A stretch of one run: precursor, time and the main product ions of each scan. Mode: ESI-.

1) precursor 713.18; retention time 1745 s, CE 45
112.77 | 14
117.46 | 13
118.21 | 13
125.26 | 13
138.44 | 14
148.80 | 14
154.13 | 14
164.88 | 14
176.70 | 13
245.47 | 13
261.90 | 14
328.75 | 13
334.23 | 14
402.89 | 14
590.27 | 13
669.19 | 39
670.20 | 23
713.18 | 100

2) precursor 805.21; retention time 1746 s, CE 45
104.02 | 26
104.03 | 23
120.30 | 28
140.02 | 29
141.16 | 30
154.58 | 26
160.47 | 30
187.39 | 25
202.64 | 33
265.62 | 24
285.09 | 26
305.78 | 28
413.59 | 28
432.52 | 30
610.08 | 31
633.56 | 32
805.20 | 100

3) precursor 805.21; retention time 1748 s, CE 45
105.26 | 41
109.94 | 37
116.29 | 35
116.99 | 42
128.19 | 41
141.85 | 45
172.68 | 38
221.19 | 41
225.17 | 42
230.51 | 38
254.19 | 42
492.89 | 40
581.38 | 38
731.60 | 41
805.21 | 100

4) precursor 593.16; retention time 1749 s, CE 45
102.35 | 19
118.18 | 17
131.53 | 17
148.46 | 28
148.52 | 20
165.65 | 19
181.25 | 19
246.05 | 17
249.91 | 22
345.30 | 19
393.06 | 18
593.16 | 100

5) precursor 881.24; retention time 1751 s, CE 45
103.03 | 20
115.35 | 21
140.95 | 22
154.13 | 22
166.14 | 20
167.69 | 23
208.33 | 23
228.88 | 20
287.06 | 20
288.58 | 21
305.33 | 22
310.03 | 21
386.91 | 20
402.89 | 20
448.70 | 22
449.62 | 22
830.37 | 30
881.24 | 100

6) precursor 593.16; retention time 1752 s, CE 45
100.10 | 18
116.50 | 18
130.39 | 21
145.31 | 18
148.12 | 21
190.39 | 22
227.30 | 21
236.78 | 20
254.60 | 25
287.53 | 21
351.61 | 24
363.38 | 19
378.15 | 20
460.26 | 22
593.16 | 100

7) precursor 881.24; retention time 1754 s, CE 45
116.81 | 30
151.34 | 28
176.71 | 29
188.96 | 31
207.91 | 34
215.95 | 28
234.11 | 32
287.19 | 30
516.72 | 29
519.19 | 29
522.70 | 30
546.82 | 29
623.62 | 28
668.81 | 26
881.24 | 100

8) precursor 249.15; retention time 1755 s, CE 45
101.45 | 85
118.66 | 100
127.29 | 90
136.21 | 87
143.35 | 85
157.04 | 84
163.68 | 83
221.56 | 100

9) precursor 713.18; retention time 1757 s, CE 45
105.61 | 14
126.10 | 16
133.97 | 16
150.54 | 15
160.08 | 13
169.62 | 12
174.01 | 13
180.02 | 15
205.96 | 14
260.89 | 12
371.58 | 12
424.65 | 13
470.70 | 13
497.20 | 14
582.24 | 13
669.20 | 47
670.20 | 20
713.18 | 100

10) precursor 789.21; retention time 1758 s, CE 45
103.08 | 9
125.76 | 7
135.16 | 10
144.71 | 8
153.51 | 7
155.55 | 8
178.42 | 9
180.72 | 9
192.76 | 7
212.80 | 9
216.60 | 8
242.73 | 8
299.11 | 7
363.68 | 7
567.97 | 10
675.90 | 8
726.61 | 7
789.21 | 100

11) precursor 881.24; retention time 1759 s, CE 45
109.76 | 23
114.97 | 24
116.70 | 23
123.74 | 25
126.54 | 24
137.92 | 25
141.00 | 21
148.64 | 25
163.43 | 27
191.67 | 28
199.64 | 28
230.34 | 26
386.49 | 28
441.48 | 29
745.14 | 24
881.24 | 100

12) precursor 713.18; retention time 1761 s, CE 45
100.09 | 13
118.47 | 15
121.26 | 14
158.91 | 12
187.19 | 13
187.91 | 12
216.56 | 12
261.80 | 14
272.97 | 14
293.55 | 15
348.40 | 14
480.54 | 11
669.19 | 48
698.83 | 14
713.18 | 100

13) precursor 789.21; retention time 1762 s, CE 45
106.49 | 9
116.16 | 9
116.41 | 9
121.66 | 8
179.29 | 8
200.46 | 9
238.38 | 9
241.38 | 9
281.60 | 9
327.25 | 9
345.82 | 9
352.50 | 9
366.01 | 8
404.58 | 9
458.08 | 9
497.00 | 9
789.21 | 100

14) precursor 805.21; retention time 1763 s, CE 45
110.05 | 23
120.92 | 25
127.65 | 24
130.94 | 23
153.65 | 23
230.25 | 23
237.81 | 25
258.07 | 28
274.42 | 27
295.72 | 23
304.92 | 26
328.04 | 23
536.87 | 26
541.29 | 26
628.85 | 24
736.41 | 27
764.30 | 24
805.21 | 100

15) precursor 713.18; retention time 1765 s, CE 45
101.53 | 13
103.43 | 13
126.96 | 15
142.46 | 11
152.64 | 11
167.96 | 13
172.22 | 13
175.82 | 13
182.77 | 12
183.45 | 12
272.46 | 14
285.47 | 12
339.83 | 13
485.71 | 14
588.59 | 14
634.24 | 13
669.19 | 38
713.18 | 100

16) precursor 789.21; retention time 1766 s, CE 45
111.26 | 11
130.49 | 10
194.91 | 10
226.37 | 11
253.07 | 9
326.95 | 13
508.38 | 10
634.67 | 11
789.21 | 100

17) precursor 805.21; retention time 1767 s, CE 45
102.05 | 28
115.68 | 30
116.14 | 28
120.59 | 28
122.48 | 29
143.58 | 29
149.68 | 34
151.32 | 31
171.01 | 29
215.93 | 31
220.52 | 37
245.97 | 33
287.74 | 35
295.12 | 32
303.51 | 31
482.40 | 29
721.70 | 30
805.20 | 100

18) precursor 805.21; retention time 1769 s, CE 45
102.87 | 22
128.14 | 21
131.51 | 20
135.37 | 22
159.69 | 24
161.85 | 22
164.35 | 23
180.92 | 25
293.30 | 23
318.90 | 24
322.59 | 27
528.48 | 19
583.89 | 22
599.29 | 27
609.28 | 22
675.89 | 24
780.11 | 22
805.21 | 100

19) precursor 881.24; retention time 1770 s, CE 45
106.55 | 20
126.31 | 16
127.55 | 20
141.93 | 18
152.10 | 24
178.54 | 20
219.99 | 18
229.25 | 21
282.40 | 19
344.59 | 19
369.03 | 19
373.60 | 18
502.17 | 21
504.96 | 18
846.96 | 22
881.23 | 100

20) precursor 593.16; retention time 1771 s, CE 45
100.62 | 23
120.12 | 25
155.04 | 22
197.97 | 24
249.66 | 20
375.07 | 22
424.61 | 25
500.08 | 21
593.16 | 100

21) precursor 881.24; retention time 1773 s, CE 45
102.34 | 16
112.69 | 16
118.54 | 16
157.31 | 16
202.41 | 15
266.46 | 16
297.83 | 16
339.41 | 16
342.25 | 17
477.31 | 16
881.24 | 100

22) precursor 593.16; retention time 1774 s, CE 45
101.26 | 34
116.32 | 31
131.90 | 31
150.86 | 29
172.71 | 29
198.47 | 29
207.00 | 33
224.96 | 32
245.16 | 31
257.12 | 38
374.16 | 31
456.96 | 32
487.70 | 36
512.83 | 31
535.53 | 34
593.16 | 100

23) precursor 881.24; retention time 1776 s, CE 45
115.14 | 23
120.47 | 20
122.38 | 20
122.59 | 19
127.49 | 20
144.34 | 22
144.45 | 22
159.94 | 22
177.44 | 28
182.39 | 20
217.24 | 21
222.95 | 22
245.13 | 22
276.45 | 23
310.72 | 24
356.66 | 19
480.30 | 26
881.24 | 100

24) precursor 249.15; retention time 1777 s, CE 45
106.85 | 81
108.00 | 79
116.62 | 100
136.26 | 72
141.35 | 80
144.43 | 74
150.35 | 94
186.24 | 82
196.93 | 91
204.02 | 71
212.79 | 78
236.84 | 82

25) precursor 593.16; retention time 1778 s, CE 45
101.62 | 24
108.21 | 24
123.26 | 22
123.72 | 25
125.35 | 25
126.70 | 22
151.21 | 25
218.88 | 30
219.73 | 21
322.99 | 23
362.74 | 24
438.17 | 23
454.41 | 23
465.03 | 27
499.92 | 24
557.90 | 22
582.60 | 21
593.16 | 100

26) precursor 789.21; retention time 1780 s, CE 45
101.95 | 11
103.80 | 11
107.13 | 11
109.79 | 13
117.18 | 11
117.26 | 11
135.97 | 12
148.13 | 12
174.06 | 11
186.41 | 10
292.45 | 15
336.42 | 12
360.67 | 12
384.69 | 11
385.75 | 12
611.99 | 13
738.15 | 12
789.21 | 100

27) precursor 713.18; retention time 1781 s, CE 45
100.64 | 16
106.08 | 16
120.89 | 16
122.49 | 14
176.73 | 17
217.73 | 17
242.06 | 16
255.87 | 17
311.73 | 15
405.77 | 15
410.31 | 15
436.84 | 15
453.98 | 17
464.01 | 17
472.61 | 17
579.37 | 16
669.19 | 44
713.18 | 100

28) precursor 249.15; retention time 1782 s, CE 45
106.53 | 87
106.71 | 82
108.97 | 89
110.45 | 79
111.43 | 80
114.21 | 79
114.79 | 92
119.31 | 77
127.23 | 76
146.80 | 95
151.10 | 100
188.69 | 88
200.88 | 80

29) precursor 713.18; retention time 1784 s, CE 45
107.69 | 14
123.89 | 12
146.32 | 12
176.59 | 14
178.63 | 12
188.24 | 13
188.31 | 13
192.24 | 11
316.73 | 12
318.22 | 13
362.38 | 13
393.76 | 12
594.86 | 15
629.19 | 12
669.18 | 40
713.18 | 100

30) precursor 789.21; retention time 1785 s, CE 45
110.70 | 9
112.33 | 9
124.16 | 9
124.86 | 10
132.72 | 10
135.87 | 8
143.47 | 8
162.78 | 10
170.43 | 9
180.60 | 9
197.53 | 10
203.79 | 8
333.51 | 9
341.90 | 9
375.51 | 8
485.45 | 10
621.48 | 9
789.21 | 100

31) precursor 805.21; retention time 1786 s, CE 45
100.67 | 27
106.67 | 35
132.53 | 29
139.40 | 27
154.20 | 28
165.92 | 29
173.57 | 27
179.31 | 26
207.57 | 30
296.64 | 28
367.61 | 27
425.44 | 28
442.32 | 28
471.08 | 26
478.94 | 30
507.07 | 27
582.25 | 32
805.21 | 100

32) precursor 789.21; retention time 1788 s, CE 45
106.86 | 8
109.13 | 9
109.42 | 8
122.63 | 9
151.41 | 11
179.26 | 8
181.36 | 10
218.49 | 9
283.42 | 9
377.22 | 10
766.52 | 9
778.43 | 9
789.21 | 100

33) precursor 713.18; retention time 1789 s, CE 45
136.61 | 11
143.24 | 13
143.80 | 11
160.23 | 10
180.52 | 12
372.13 | 10
411.26 | 14
445.01 | 12
491.90 | 13
588.15 | 11
669.19 | 39
670.19 | 23
713.18 | 100

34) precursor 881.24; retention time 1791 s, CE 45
112.36 | 20
128.79 | 20
154.26 | 18
180.46 | 19
185.40 | 18
311.12 | 17
352.22 | 17
648.16 | 21
881.24 | 100

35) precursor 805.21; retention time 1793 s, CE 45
108.52 | 37
119.57 | 32
130.05 | 38
133.61 | 39
144.27 | 40
161.73 | 37
186.65 | 39
231.13 | 36
283.89 | 37
346.13 | 38
351.49 | 41
735.39 | 38
737.15 | 33
805.21 | 100

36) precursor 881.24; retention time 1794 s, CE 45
119.73 | 18
120.42 | 22
122.57 | 17
131.29 | 17
154.12 | 17
168.04 | 17
178.20 | 17
284.51 | 16
300.84 | 19
487.84 | 20
700.34 | 23
881.24 | 100

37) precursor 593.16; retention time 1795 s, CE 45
109.49 | 21
127.60 | 20
129.62 | 19
130.43 | 20
146.70 | 17
155.82 | 17
167.34 | 20
212.41 | 20
243.44 | 21
263.91 | 24
287.00 | 20
319.92 | 19
367.74 | 18
375.64 | 19
420.34 | 18
506.64 | 20
593.16 | 100

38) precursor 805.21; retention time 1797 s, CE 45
100.58 | 36
180.66 | 35
193.08 | 33
277.32 | 36
335.98 | 37
772.30 | 36
805.21 | 100

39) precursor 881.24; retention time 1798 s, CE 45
143.89 | 19
150.24 | 23
154.01 | 20
160.33 | 18
192.18 | 23
201.40 | 19
228.35 | 20
499.53 | 18
753.74 | 20
756.04 | 20
881.24 | 100

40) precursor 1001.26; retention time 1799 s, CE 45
128.62 | 60
131.02 | 60
135.31 | 66
140.52 | 58
151.12 | 62
176.84 | 66
181.89 | 71
187.13 | 58
224.78 | 60
315.44 | 60
355.68 | 69
390.18 | 64
486.05 | 67
528.03 | 57
609.71 | 80
620.42 | 66
828.51 | 61
1001.23 | 100

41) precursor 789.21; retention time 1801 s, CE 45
133.28 | 11
164.31 | 11
174.20 | 11
186.49 | 10
226.65 | 13
438.50 | 11
499.63 | 13
628.21 | 12
662.53 | 10
789.21 | 100

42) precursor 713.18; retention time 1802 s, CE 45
116.36 | 10
122.88 | 9
149.30 | 10
163.24 | 9
174.07 | 10
180.83 | 11
351.45 | 10
363.95 | 11
368.16 | 11
406.69 | 10
446.38 | 13
664.46 | 10
669.19 | 29
702.85 | 12
704.22 | 11
713.18 | 100

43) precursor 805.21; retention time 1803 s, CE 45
103.73 | 30
124.56 | 28
131.61 | 29
139.97 | 27
143.82 | 29
204.03 | 27
210.59 | 30
222.65 | 30
260.57 | 28
313.62 | 26
334.66 | 27
364.34 | 26
519.15 | 28
694.74 | 30
704.49 | 30
761.22 | 35
776.67 | 25
805.21 | 100

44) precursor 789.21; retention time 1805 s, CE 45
106.81 | 8
107.87 | 9
160.32 | 9
182.44 | 8
228.02 | 9
255.32 | 9
274.39 | 9
408.63 | 9
413.50 | 8
583.51 | 10
772.66 | 9
789.21 | 100

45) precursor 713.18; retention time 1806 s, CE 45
101.53 | 12
113.97 | 11
137.76 | 12
141.54 | 12
146.75 | 12
150.88 | 11
164.02 | 12
164.54 | 12
189.69 | 13
223.98 | 12
242.03 | 12
255.48 | 10
418.74 | 13
562.20 | 13
669.19 | 41
670.19 | 22
713.18 | 100

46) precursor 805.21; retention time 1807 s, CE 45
127.68 | 17
132.53 | 19
178.82 | 18
192.82 | 20
220.09 | 18
228.30 | 21
281.62 | 19
350.43 | 17
375.32 | 20
596.53 | 21
637.44 | 21
691.01 | 19
735.22 | 20
805.21 | 100

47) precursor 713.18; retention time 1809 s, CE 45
101.56 | 13
102.19 | 13
103.33 | 14
113.85 | 16
117.31 | 16
131.29 | 14
131.49 | 13
140.18 | 14
153.42 | 14
191.32 | 15
201.84 | 16
229.09 | 15
243.64 | 14
255.57 | 15
434.06 | 13
669.19 | 52
670.20 | 20
713.18 | 100

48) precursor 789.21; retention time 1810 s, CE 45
104.79 | 9
118.49 | 8
134.61 | 8
155.03 | 9
167.56 | 9
241.27 | 8
242.01 | 9
248.75 | 9
291.38 | 9
311.50 | 8
406.58 | 11
414.15 | 9
454.28 | 8
529.41 | 9
540.73 | 10
626.73 | 11
781.68 | 8
789.21 | 100

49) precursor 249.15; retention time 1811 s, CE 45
117.86 | 41
136.91 | 40
137.49 | 41
140.12 | 45
140.87 | 47
162.68 | 54
180.47 | 44
201.65 | 40
215.89 | 43
226.13 | 42
236.37 | 58
249.15 | 100

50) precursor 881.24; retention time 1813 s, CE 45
105.31 | 18
117.02 | 22
119.50 | 19
133.43 | 17
144.25 | 18
146.24 | 19
173.40 | 16
174.67 | 17
225.44 | 19
245.47 | 18
259.18 | 20
315.62 | 18
375.59 | 16
425.42 | 18
503.81 | 18
631.78 | 18
691.26 | 17
881.23 | 100

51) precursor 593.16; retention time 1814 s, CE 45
101.47 | 19
103.91 | 20
109.53 | 19
110.62 | 20
115.33 | 17
117.92 | 18
133.87 | 21
139.33 | 21
152.01 | 17
161.67 | 17
175.26 | 18
250.18 | 18
323.09 | 18
335.46 | 16
370.50 | 17
581.45 | 21
591.19 | 16
593.16 | 100

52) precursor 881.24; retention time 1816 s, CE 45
133.29 | 18
140.75 | 17
150.00 | 16
168.11 | 15
209.59 | 19
213.69 | 16
232.62 | 16
243.20 | 18
266.65 | 16
345.43 | 18
413.68 | 21
465.10 | 15
569.98 | 21
605.98 | 16
660.21 | 22
840.72 | 16
854.75 | 17
881.24 | 100

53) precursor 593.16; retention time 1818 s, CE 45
145.69 | 19
191.68 | 18
309.26 | 18
317.96 | 21
343.78 | 18
350.46 | 19
406.70 | 17
487.06 | 21
516.31 | 23
593.16 | 100

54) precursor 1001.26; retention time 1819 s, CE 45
120.91 | 95
122.09 | 83
142.59 | 83
142.99 | 87
146.86 | 70
152.25 | 77
156.41 | 78
213.75 | 82
268.19 | 87
290.73 | 85
303.70 | 85
327.37 | 100
380.96 | 99
416.27 | 79
440.76 | 79
509.08 | 79
757.22 | 92

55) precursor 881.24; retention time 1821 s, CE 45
111.09 | 20
112.90 | 20
122.87 | 21
137.57 | 21
140.94 | 21
142.15 | 19
151.38 | 21
156.40 | 20
156.47 | 22
161.43 | 21
202.83 | 24
213.10 | 21
214.32 | 19
296.65 | 20
342.85 | 22
434.70 | 19
483.95 | 18
881.25 | 100

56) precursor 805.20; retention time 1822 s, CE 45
103.82 | 33
105.42 | 32
126.02 | 34
129.97 | 32
132.13 | 31
147.03 | 36
179.55 | 29
214.53 | 29
266.47 | 33
279.20 | 27
285.57 | 28
290.98 | 33
323.56 | 31
437.38 | 31
466.23 | 28
734.34 | 30
769.31 | 28
805.21 | 100

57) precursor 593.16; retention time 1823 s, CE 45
107.19 | 16
113.95 | 17
122.88 | 17
130.95 | 18
131.73 | 17
140.08 | 16
161.30 | 17
162.46 | 17
211.51 | 17
220.90 | 17
249.84 | 19
261.05 | 19
263.36 | 18
275.89 | 17
288.74 | 17
427.44 | 17
567.16 | 20
593.16 | 100

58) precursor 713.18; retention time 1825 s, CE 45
104.27 | 12
131.57 | 16
138.50 | 12
145.43 | 11
219.25 | 12
266.97 | 14
333.15 | 14
336.93 | 13
457.13 | 13
472.10 | 12
520.14 | 14
523.17 | 16
669.19 | 27
690.00 | 14
713.18 | 100

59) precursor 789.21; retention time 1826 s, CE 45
100.68 | 10
200.92 | 10
202.14 | 12
314.19 | 10
322.78 | 10
447.40 | 9
531.58 | 10
618.95 | 12
651.69 | 10
658.58 | 10
789.21 | 100

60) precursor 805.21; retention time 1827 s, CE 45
106.21 | 37
110.86 | 42
182.56 | 37
233.22 | 39
245.54 | 48
253.63 | 42
330.21 | 39
344.32 | 40
345.53 | 40
448.60 | 42
498.36 | 40
693.61 | 44
766.37 | 40
788.88 | 42
805.21 | 100

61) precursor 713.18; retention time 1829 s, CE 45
103.38 | 15
110.87 | 15
125.81 | 14
135.46 | 16
135.53 | 16
143.03 | 14
160.99 | 13
254.98 | 14
317.67 | 14
320.90 | 13
344.21 | 13
477.85 | 18
530.55 | 15
565.82 | 14
637.77 | 13
669.19 | 53
670.20 | 23
713.18 | 100

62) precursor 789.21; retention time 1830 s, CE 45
103.05 | 10
120.56 | 10
121.62 | 10
134.50 | 11
137.06 | 12
176.07 | 11
177.74 | 10
183.48 | 10
195.52 | 11
239.97 | 10
360.93 | 9
411.25 | 11
419.27 | 14
424.99 | 12
518.02 | 12
789.21 | 100

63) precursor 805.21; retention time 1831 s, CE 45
105.44 | 38
119.48 | 36
119.98 | 39
136.18 | 38
205.78 | 37
209.71 | 35
215.10 | 32
241.60 | 41
288.21 | 40
429.37 | 37
590.88 | 41
805.21 | 100

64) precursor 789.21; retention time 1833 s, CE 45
101.65 | 14
104.17 | 13
104.85 | 13
123.91 | 14
138.78 | 15
144.81 | 13
148.08 | 13
212.56 | 14
226.21 | 13
416.97 | 14
423.66 | 14
466.52 | 13
497.67 | 13
505.37 | 13
523.37 | 14
628.64 | 13
664.50 | 15
789.21 | 100

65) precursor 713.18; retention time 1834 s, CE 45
110.08 | 14
132.84 | 17
134.96 | 14
161.60 | 16
165.44 | 14
176.51 | 16
178.86 | 14
195.13 | 15
220.05 | 15
220.25 | 17
446.56 | 15
459.66 | 14
504.33 | 17
631.85 | 14
669.19 | 62
705.13 | 12
713.18 | 100

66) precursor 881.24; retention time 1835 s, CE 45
115.55 | 16
152.76 | 16
166.33 | 16
196.87 | 20
197.89 | 19
201.24 | 18
232.81 | 17
239.30 | 18
314.67 | 17
399.39 | 18
693.23 | 17
784.24 | 19
881.24 | 100

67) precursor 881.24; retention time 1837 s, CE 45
106.56 | 31
109.17 | 24
111.49 | 21
188.74 | 26
195.43 | 24
208.56 | 25
218.81 | 25
268.32 | 23
317.30 | 25
333.98 | 25
373.70 | 28
462.21 | 26
494.04 | 24
541.62 | 24
553.54 | 22
684.52 | 30
881.25 | 100

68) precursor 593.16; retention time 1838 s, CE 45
100.51 | 19
100.59 | 19
102.05 | 20
112.21 | 20
118.01 | 19
125.05 | 19
132.38 | 19
140.70 | 19
188.53 | 23
203.94 | 23
268.24 | 26
295.35 | 23
299.81 | 24
372.09 | 22
374.73 | 20
408.12 | 19
478.69 | 20
593.16 | 100

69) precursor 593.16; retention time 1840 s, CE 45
104.85 | 12
106.43 | 11
142.20 | 12
164.11 | 13
174.32 | 12
195.95 | 15
204.93 | 15
227.83 | 12
258.18 | 11
301.31 | 12
332.02 | 11
419.86 | 10
593.16 | 100

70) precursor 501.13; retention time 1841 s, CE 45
106.66 | 11
107.46 | 11
115.23 | 12
116.77 | 12
118.89 | 12
127.68 | 12
130.41 | 13
134.76 | 12
141.51 | 11
172.07 | 12
234.41 | 13
349.43 | 12
375.68 | 13
382.82 | 12
396.97 | 14
467.23 | 15
471.80 | 13
501.13 | 100

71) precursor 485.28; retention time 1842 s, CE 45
120.47 | 47
123.56 | 55
124.39 | 47
137.24 | 49
146.67 | 51
230.69 | 46
236.65 | 47
293.92 | 43
347.58 | 49
388.14 | 50
417.54 | 49
485.28 | 100

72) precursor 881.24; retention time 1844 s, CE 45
105.90 | 18
122.61 | 15
132.03 | 17
143.74 | 16
149.42 | 17
172.32 | 14
232.54 | 17
243.24 | 16
250.84 | 16
271.14 | 15
414.42 | 15
459.71 | 17
492.58 | 16
494.42 | 14
703.74 | 16
822.73 | 16
854.24 | 15
881.24 | 100

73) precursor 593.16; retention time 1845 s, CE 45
101.94 | 17
109.99 | 18
118.39 | 19
126.29 | 20
126.65 | 17
133.22 | 17
134.11 | 17
169.50 | 20
186.76 | 21
295.72 | 19
333.24 | 20
361.50 | 19
429.49 | 16
458.11 | 17
559.96 | 19
593.16 | 100

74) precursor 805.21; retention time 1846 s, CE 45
152.53 | 31
159.58 | 33
167.87 | 32
168.31 | 36
181.11 | 38
202.45 | 34
233.18 | 32
250.17 | 39
292.28 | 36
336.45 | 47
377.44 | 31
382.80 | 33
398.57 | 36
447.68 | 32
519.28 | 31
547.93 | 35
608.70 | 39
805.20 | 100

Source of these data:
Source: Hevea confusa
MS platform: Thermo LTQ XL
Sample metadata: material: latex; method: negative mode, reversed phase C18; species: H. confusa; sample source: Latex
Dataset: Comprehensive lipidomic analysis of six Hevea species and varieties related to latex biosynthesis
